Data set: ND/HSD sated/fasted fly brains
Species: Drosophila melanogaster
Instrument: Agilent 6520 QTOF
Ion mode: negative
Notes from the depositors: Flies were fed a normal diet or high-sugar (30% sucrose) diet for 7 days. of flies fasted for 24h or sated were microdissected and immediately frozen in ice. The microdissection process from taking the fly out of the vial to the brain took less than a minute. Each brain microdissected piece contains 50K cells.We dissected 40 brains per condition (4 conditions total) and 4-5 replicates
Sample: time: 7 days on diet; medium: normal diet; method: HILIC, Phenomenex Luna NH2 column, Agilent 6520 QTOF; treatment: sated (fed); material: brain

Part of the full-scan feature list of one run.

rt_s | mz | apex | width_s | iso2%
230 | 527.325 | 8.5e2 | 17 | -
230 | 479.483 | 8.0e2 | 21 | -
230 | 284.032 | 7.8e2 | 18 | -
231 | 338.111 | 1.1e3 | 31 | -
233 | 451.450 | 2.4e3 | 18 | -
233 | 426.260 | 1.8e3 | 19 | -
234 | 298.990 | 1.1e3 | 45 | -
234 | 665.349 | 9.6e2 | 13 | -
235 | 619.443 | 2.3e3 | 17 | -
235 | 620.335 | 1.1e3 | 10 | -
235 | 352.224 | 9.2e2 | 10 | -
235 | 221.010 | 7.1e2 | 6 | -
236 | 148.991 | 1.1e3 | 22 | -
236 | 242.079 | 1.1e3 | 8 | -
236 | 199.168 | 8.0e2 | 7 | -
237 | 382.235 | 2.7e3 | 16 | -
237 | 324.198 | 9.4e2 | 8 | -
237 | 338.117 | 7.3e2 | 10 | -
238 | 513.309 | 2.6e3 | 17 | -
238 | 620.442 | 1.2e3 | 14 | -
238 | 437.435 | 1.1e3 | 15 | -
238 | 601.362 | 9.8e2 | 20 | -
238 | 377.236 | 7.7e2 | 8 | -
239 | 557.336 | 1.4e3 | 18 | -
239 | 383.231 | 1.0e3 | 7 | -
239 | 368.976 | 9.2e2 | 12 | -
239 | 281.253 | 8.4e2 | 14 | -
239 | 759.517 | 8.3e2 | 12 | -
240 | 470.287 | 1.4e3 | 17 | -
240 | 603.484 | 1.2e3 | 13 | -
241 | 514.311 | 8.7e2 | 13 | -
242 | 765.469 | 7.2e2 | 13 | -
243 | 721.499 | 2.0e3 | 19 | -
243 | 409.403 | 1.9e3 | 17 | -
243 | 153.016 | 9.5e2 | 40 | -
244 | 412.243 | 1.4e3 | 17 | -
244 | 424.424 | 1.2e3 | 21 | -
245 | 421.404 | 1.6e3 | 23 | -
245 | 377.084 | 1.2e3 | 18 | -
246 | 355.199 | 1.9e3 | 18 | -
246 | 573.330 | 1.2e3 | 22 | -
246 | 369.213 | 1.1e3 | 14 | -
247 | 499.294 | 2.8e3 | 20 | 16
247 | 368.214 | 2.5e3 | 21 | -
247 | 575.452 | 2.2e3 | 18 | -
247 | 543.321 | 1.9e3 | 18 | -
247 | 718.496 | 1.2e3 | 15 | -
247 | 411.383 | 1.1e3 | 14 | -
247 | 349.207 | 9.8e2 | 20 | -
248 | 587.347 | 1.3e3 | 20 | -
248 | 397.377 | 1.1e3 | 14 | -
248 | 722.504 | 8.5e2 | 19 | -
248 | 631.376 | 8.4e2 | 14 | -
249 | 529.305 | 2.3e3 | 18 | -
249 | 324.192 | 1.8e3 | 16 | -
249 | 617.361 | 9.9e2 | 11 | -
251 | 717.495 | 2.5e3 | 13 | -
251 | 281.161 | 1.2e3 | 20 | -
251 | 657.491 | 7.4e2 | 18 | -
252 | 218.036 | 1.1e3 | 14 | -
253 | 573.435 | 2.2e3 | 15 | -
254 | 617.357 | 7.7e2 | 22 | -
255 | 383.353 | 1.7e3 | 25 | -
255 | 382.377 | 1.3e3 | 21 | -
255 | 247.062 | 1.0e3 | 9 | -
255 | 471.079 | 8.3e2 | 32 | -
256 | 359.121 | 1.8e3 | 52 | -
256 | 437.400 | 1.1e3 | 13 | -
257 | 561.436 | 1.1e3 | 15 | -
257 | 549.181 | 1.1e3 | 14 | -
257 | 571.403 | 9.7e2 | 16 | -
258 | 280.166 | 2.1e3 | 23 | -
258 | 633.260 | 1.5e3 | 15 | -
259 | 607.264 | 1.2e3 | 12 | -
259 | 463.346 | 9.2e2 | 17 | -
260 | 282.033 | 1.6e3 | 35 | -
261 | 689.556 | 9.2e2 | 17 | -
262 | 285.102 | 1.4e3 | 9 | -
262 | 425.363 | 1.0e3 | 19 | -
263 | 487.287 | 9.2e2 | 7 | -
263 | 409.378 | 8.1e2 | 7 | -
264 | 205.052 | 7.7e2 | 20 | -
265 | 546.172 | 2.4e3 | 53 | -
265 | 455.261 | 8.8e2 | 7 | -
265 | 1031.979 | 7.2e2 | 5 | -
266 | 183.012 | 2.7e3 | 28 | -
266 | 251.134 | 1.5e3 | 17 | -
266 | 193.052 | 1.1e3 | 15 | -
266 | 533.402 | 7.6e2 | 15 | -
266 | 319.006 | 7.4e2 | 4 | -
267 | 181.068 | 1.1e3 | 22 | -
267 | 118.981 | 1.1e3 | 18 | -
268 | 125.025 | 1.1e3 | 15 | -
268 | 87.010 | 1.0e3 | 17 | -
268 | 339.112 | 8.1e2 | 10 | -
269 | 131.035 | 2.8e3 | 34 | -
269 | 554.158 | 1.9e3 | 48 | -
269 | 181.065 | 1.5e3 | 29 | -
269 | 247.060 | 1.4e3 | 36 | -
269 | 365.090 | 1.3e3 | 20 | -
